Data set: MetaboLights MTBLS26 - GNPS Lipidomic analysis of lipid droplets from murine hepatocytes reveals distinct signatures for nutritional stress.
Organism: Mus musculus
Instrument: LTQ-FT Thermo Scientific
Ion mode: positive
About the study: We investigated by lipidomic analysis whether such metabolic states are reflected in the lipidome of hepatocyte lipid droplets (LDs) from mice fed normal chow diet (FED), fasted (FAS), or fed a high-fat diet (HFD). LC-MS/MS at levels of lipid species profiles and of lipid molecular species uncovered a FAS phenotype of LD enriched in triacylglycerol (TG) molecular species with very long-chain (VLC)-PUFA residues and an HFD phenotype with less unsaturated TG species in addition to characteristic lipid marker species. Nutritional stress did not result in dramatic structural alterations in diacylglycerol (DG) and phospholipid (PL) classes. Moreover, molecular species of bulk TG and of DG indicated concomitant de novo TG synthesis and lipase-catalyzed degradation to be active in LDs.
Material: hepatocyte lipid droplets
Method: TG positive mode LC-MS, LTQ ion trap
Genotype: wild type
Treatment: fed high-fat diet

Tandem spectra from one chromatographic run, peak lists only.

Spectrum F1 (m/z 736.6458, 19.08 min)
#Peak m/z,I
185.048,60
245.041,52
439.294,450
463.408,889
465.442,293
575.353,999
719.774,40

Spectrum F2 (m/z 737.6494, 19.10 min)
#Peak m/z,I
246.136,62
264.190,43
439.311,132
440.197,489
463.356,551
464.458,632
465.484,181
466.412,241
575.471,332
576.495,999
707.362,68
720.411,279
721.312,41

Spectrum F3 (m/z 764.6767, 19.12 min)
#Peak m/z,I
184.102,700
185.181,94
283.304,201
439.389,189
442.688,55
461.359,315
463.321,65
465.540,103
485.130,44
509.323,999
601.589,70
602.494,208
603.644,377
621.459,957
670.585,48
747.610,279

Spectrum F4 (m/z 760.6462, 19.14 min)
#Peak m/z,I
183.991,331
203.175,48
269.266,105
287.131,332
313.262,65
439.298,999
487.328,177
599.471,195
743.437,358

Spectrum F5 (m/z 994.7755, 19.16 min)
#Peak m/z,I
267.167,69
364.227,120
390.256,178
648.408,265
649.415,91
674.476,999
675.453,213
976.567,256
977.544,130

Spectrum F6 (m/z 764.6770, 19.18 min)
#Peak m/z,I
184.019,544
185.081,218
201.179,75
283.224,53
439.450,90
457.956,43
461.308,277
465.458,153
467.467,90
509.410,999
571.587,56
602.584,235
603.475,167
621.509,998
685.625,84
720.897,76
747.583,278

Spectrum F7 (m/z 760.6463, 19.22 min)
#Peak m/z,I
183.959,228
203.176,43
269.205,94
287.139,264
439.309,999
487.313,187
599.422,203
743.423,359

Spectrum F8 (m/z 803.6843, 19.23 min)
#Peak m/z,I
184.951,141
304.091,54
463.482,245
479.370,213
533.312,122
547.409,117
575.401,475
591.688,106
645.000,59
659.228,234
680.455,57
725.680,128
744.384,266
745.818,49
756.849,125
757.691,288
760.612,999
761.509,118
775.558,205
785.689,134

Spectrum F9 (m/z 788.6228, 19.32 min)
#Peak m/z,I
183.988,999
287.184,55
440.310,46
465.360,118
466.353,155
467.365,87
626.396,56
770.495,178
771.565,132

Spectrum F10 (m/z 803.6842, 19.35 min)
#Peak m/z,I
319.364,46
351.184,221
426.412,100
439.091,56
463.381,234
465.682,102
475.402,404
481.470,346
533.085,248
547.383,227
575.631,455
645.636,49
658.761,135
667.727,58
717.811,216
757.403,999
760.813,161
761.411,124
768.364,43
775.551,145
785.052,117
785.685,96

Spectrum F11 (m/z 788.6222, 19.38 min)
#Peak m/z,I
183.966,999
287.144,68
465.297,119
466.324,166
467.416,97
627.526,60
770.509,106
771.460,134

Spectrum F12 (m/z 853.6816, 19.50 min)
#Peak m/z,I
347.401,51
381.143,44
431.782,51
515.294,89
523.506,160
571.566,206
597.538,999
599.658,208
613.768,50
769.869,42

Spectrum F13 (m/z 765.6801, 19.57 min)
#Peak m/z,I
313.277,64
327.299,102
439.394,79
461.319,410
487.567,50
509.292,999
599.553,62
604.389,77
621.415,835

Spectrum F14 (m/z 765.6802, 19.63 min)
#Peak m/z,I
184.136,46
313.159,99
327.219,125
439.360,166
461.278,368
465.396,106
466.499,93
509.306,999
599.547,54
603.446,51
604.489,91
621.409,958

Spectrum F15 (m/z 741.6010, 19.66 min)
#Peak m/z,I
439.329,100
459.277,87
461.275,312
463.320,140
485.287,845
487.321,163
575.441,277
597.411,999

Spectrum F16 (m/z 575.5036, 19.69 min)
#Peak m/z,I
133.072,84
134.998,232
137.113,96
145.116,70
147.002,121
149.116,243
161.027,214
162.999,237
170.969,93
175.090,164
177.113,111
189.039,131
191.043,70
203.183,90
219.244,141
221.151,73
237.221,266
239.155,276
245.132,331
249.159,74
263.147,809
265.171,277
301.288,107
313.225,432
319.221,999
339.317,199
501.355,303
519.469,81

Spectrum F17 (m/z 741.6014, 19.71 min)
#Peak m/z,I
439.350,82
459.312,101
461.289,349
463.252,140
485.310,857
487.420,145
575.436,288
597.386,999

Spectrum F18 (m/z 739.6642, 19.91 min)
#Peak m/z,I
439.419,292
440.273,379
441.264,45
442.284,47
465.332,488
466.271,764
577.457,199
578.433,999
722.562,162

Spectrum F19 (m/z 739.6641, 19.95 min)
#Peak m/z,I
439.484,329
440.310,340
465.341,580
466.290,999
577.429,326
578.464,995
722.528,124

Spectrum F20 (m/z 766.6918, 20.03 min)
#Peak m/z,I
183.953,84
439.234,107
440.456,166
461.438,401
464.491,98
465.380,169
466.518,392
467.425,420
468.091,42
469.364,42
482.130,101
487.455,43
493.492,96
510.455,57
511.453,192
528.592,76
590.636,56
599.772,162
604.674,122
605.349,999
622.623,170
623.581,364
694.946,129
708.765,93
748.823,205
749.722,268

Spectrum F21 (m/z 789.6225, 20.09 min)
#Peak m/z,I
183.984,999
185.002,110
287.157,51
467.346,223
468.338,70
627.442,57
771.502,84
772.485,60

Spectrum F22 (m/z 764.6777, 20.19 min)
#Peak m/z,I
184.073,999
185.077,436
201.868,69
227.138,171
343.216,71
439.493,50
463.488,149
465.445,789
467.405,119
488.226,47
525.230,86
547.599,63
565.218,56
602.847,71
603.613,189
604.499,52
741.766,52

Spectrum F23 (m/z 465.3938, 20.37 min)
#Peak m/z,I
108.978,106
120.959,120
122.981,55
126.952,326
134.996,181
149.094,114
151.068,52
153.031,45
163.052,69
165.107,42
171.024,96
172.032,52
201.065,83
247.157,243
265.181,999
321.210,115
391.407,67

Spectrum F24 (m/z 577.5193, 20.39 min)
#Peak m/z,I
134.972,96
136.984,46
149.029,102
151.027,79
163.127,47
165.046,53
221.183,42
239.017,239
247.161,302
265.157,999
313.191,151
321.251,131
503.395,141

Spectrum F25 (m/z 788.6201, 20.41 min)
#Peak m/z,I
183.974,999
203.125,48
269.218,83
287.148,224
467.355,723
487.440,121
627.456,177
771.398,239

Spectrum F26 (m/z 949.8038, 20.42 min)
#Peak m/z,I
269.296,57
287.208,46
342.265,277
621.548,84
628.452,999
630.686,43
645.440,69
652.483,76
669.465,69
932.725,313

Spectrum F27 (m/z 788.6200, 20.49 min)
#Peak m/z,I
183.992,999
269.240,69
287.136,138
467.315,494
487.423,73
627.461,94
771.411,141

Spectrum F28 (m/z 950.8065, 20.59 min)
#Peak m/z,I
269.254,60
287.341,59
342.233,330
343.333,177
622.543,43
628.457,662
629.477,999
630.568,55
631.627,72
646.504,61
652.497,58
653.514,90
670.439,40
694.547,47
915.721,84
932.561,79
933.109,47
933.708,565

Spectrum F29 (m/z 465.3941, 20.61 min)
#Peak m/z,I
108.950,123
120.993,130
123.019,42
126.967,339
134.979,198
137.000,42
149.046,145
150.975,75
163.124,71
165.128,49
171.041,80
201.050,79
247.163,286
265.180,999
321.179,123
391.252,76

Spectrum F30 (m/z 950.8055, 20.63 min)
#Peak m/z,I
269.188,45
287.173,65
342.237,329
343.273,135
622.524,52
628.414,748
629.458,999
631.650,44
645.405,42
646.467,59
652.424,62
653.574,76
915.867,63
932.684,108
933.667,688

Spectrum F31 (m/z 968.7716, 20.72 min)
#Peak m/z,I
293.107,46
311.284,73
313.350,116
413.283,62
621.604,76
623.431,999
625.499,122
647.434,62
695.365,53
890.162,65
909.817,70
951.187,97
951.751,232

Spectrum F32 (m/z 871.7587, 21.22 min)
#Peak m/z,I
549.460,51
550.462,50
571.448,52
572.546,95
573.465,123
574.425,299
575.495,152
576.459,140
597.459,103
598.501,120
599.456,148
600.405,186
836.513,105
853.515,259
854.542,999

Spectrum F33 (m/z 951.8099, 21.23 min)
#Peak m/z,I
269.179,80
270.218,44
287.142,41
288.098,45
342.241,314
343.264,247
344.312,72
623.488,50
627.395,45
628.476,420
629.516,999
630.490,798
631.497,63
632.493,43
645.412,42
646.506,53
647.525,57
653.433,65
654.493,58
669.398,54
671.574,47
695.404,59
916.693,76
933.700,242
934.653,760

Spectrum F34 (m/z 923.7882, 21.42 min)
#Peak m/z,I
311.179,67
312.170,47
313.203,77
573.536,63
574.499,66
575.506,363
576.463,499
577.438,410
578.479,87
599.375,46
600.525,68
601.480,269
602.424,100
603.464,70
623.475,161
624.539,94
625.455,190
626.489,76
648.418,59
649.456,206
650.502,85
651.440,107
667.396,49
887.590,97
888.746,46
905.072,46
905.688,999
906.640,480

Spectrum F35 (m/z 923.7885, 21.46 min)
#Peak m/z,I
311.191,51
312.222,43
313.160,82
339.188,41
573.479,62
574.586,79
575.469,329
576.474,412
577.457,414
578.456,64
599.452,57
600.453,55
601.455,266
602.487,102
603.530,49
623.451,149
624.458,68
625.456,175
626.427,59
648.457,64
649.465,186
650.488,55
651.470,116
887.657,96
905.032,75
905.662,999
906.654,331

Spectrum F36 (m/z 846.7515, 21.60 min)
#Peak m/z,I
547.404,237
548.513,78
549.379,343
550.464,52
551.526,43
572.430,60
573.450,696
574.449,267
575.429,999
576.571,42
577.532,71
601.410,165
811.692,132
828.567,63
829.592,802

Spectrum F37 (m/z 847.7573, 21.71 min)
#Peak m/z,I
547.408,247
548.480,126
549.470,356
550.425,153
573.449,642
574.500,407
575.459,999
576.435,383
577.420,56
601.468,151
602.453,65
811.584,66
812.570,44
829.596,544
830.607,285

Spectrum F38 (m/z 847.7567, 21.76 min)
#Peak m/z,I
547.393,198
548.477,240
549.470,318
550.439,390
573.449,548
574.490,751
575.491,689
576.408,999
577.383,51
578.499,53
601.551,125
602.489,125
812.578,121
829.597,133
830.609,805

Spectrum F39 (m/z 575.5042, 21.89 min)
#Peak m/z,I
135.000,359
136.944,150
146.980,202
148.984,353
157.006,111
161.019,238
162.987,337
175.005,249
177.040,165
189.114,145
219.217,257
237.143,639
239.119,321
245.142,383
247.175,197
263.156,914
265.135,566
301.165,138
311.193,178
313.157,433
319.209,999
320.204,129
321.266,118
335.228,119
337.291,146
338.224,123
339.234,521
501.439,371

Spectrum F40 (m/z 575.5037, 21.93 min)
#Peak m/z,I
134.956,295
136.959,147
144.924,112
147.019,159
149.011,319
151.052,112
161.031,240
163.016,313
175.052,233
177.139,155
189.043,133
219.106,220
237.139,652
239.086,294
245.165,318
247.174,195
263.137,800
265.164,635
301.117,128
311.189,188
313.194,456
319.163,999
320.182,133
321.194,143
337.251,111
339.212,550
501.422,366
519.458,107

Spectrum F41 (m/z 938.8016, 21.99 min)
#Peak m/z,I
262.142,117
339.222,79
383.307,76
550.702,165
574.042,74
574.592,164
575.811,99
576.542,463
577.600,504
582.413,95
588.591,114
589.583,92
591.596,96
593.533,185
597.496,115
598.478,354
608.769,76
610.748,380
612.683,89
625.436,149
630.451,376
660.554,347
682.501,101
826.732,117
892.621,999
910.414,75
920.769,254
921.749,568

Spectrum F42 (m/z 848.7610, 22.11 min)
#Peak m/z,I
547.493,140
548.467,268
549.475,244
550.461,359
551.454,51
573.496,363
574.475,790
575.490,565
576.442,999
577.476,162
578.477,44
601.515,62
602.458,168
812.532,103
830.540,720
831.604,121

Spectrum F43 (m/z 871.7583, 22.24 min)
#Peak m/z,I
288.153,54
290.325,154
328.176,160
550.442,211
572.570,350
575.698,207
577.437,47
578.587,179
597.697,400
602.462,136
625.521,87
700.496,134
769.537,93
836.430,366
854.495,999

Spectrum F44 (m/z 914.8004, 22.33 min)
#Peak m/z,I
263.273,55
264.199,510
564.779,187
574.747,354
585.330,412
586.671,999
592.818,51
604.223,161
671.636,62
672.397,165
845.991,320
868.820,202

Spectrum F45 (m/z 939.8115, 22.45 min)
#Peak m/z,I
317.227,71
319.174,61
573.506,392
575.551,665
577.577,79
591.546,46
599.407,499
601.501,343
611.676,50
628.601,46
629.583,75
631.548,202
657.364,52
659.536,93
660.655,41
661.697,43
683.483,109
893.531,999
911.471,121
921.895,42
922.824,60

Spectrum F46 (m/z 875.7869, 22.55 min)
#Peak m/z,I
574.517,149
575.485,640
576.492,207
577.453,419
578.454,73
579.449,47
600.522,107
601.477,700
602.513,181
603.477,280
839.600,142
857.613,999
858.595,134

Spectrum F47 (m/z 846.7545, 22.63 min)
#Peak m/z,I
547.435,263
549.388,400
573.415,741
575.451,999
577.394,81
601.443,134
811.604,93
829.507,498

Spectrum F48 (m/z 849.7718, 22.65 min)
#Peak m/z,I
548.512,60
549.465,549
550.498,120
551.468,181
573.466,46
574.502,160
575.464,999
576.499,328
577.437,724
578.458,90
603.467,95
831.552,379

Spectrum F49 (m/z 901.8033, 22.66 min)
#Peak m/z,I
573.652,42
575.429,65
576.451,78
577.411,146
578.463,230
579.523,266
580.610,68
599.420,60
600.455,107
601.459,785
602.495,717
603.482,285
604.475,231
626.412,74
627.480,158
628.490,120
629.567,44
645.394,88
865.584,72
866.622,131
883.607,798
884.572,999

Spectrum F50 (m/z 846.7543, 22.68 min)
#Peak m/z,I
547.383,242
549.423,426
573.438,809
575.457,999
577.392,85
601.461,144
811.604,77
829.507,467

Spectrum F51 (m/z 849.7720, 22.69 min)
#Peak m/z,I
548.440,42
549.425,585
550.472,250
551.441,196
552.413,52
574.463,126
575.481,999
576.529,442
577.441,733
578.465,225
603.465,100
831.646,291
832.628,103
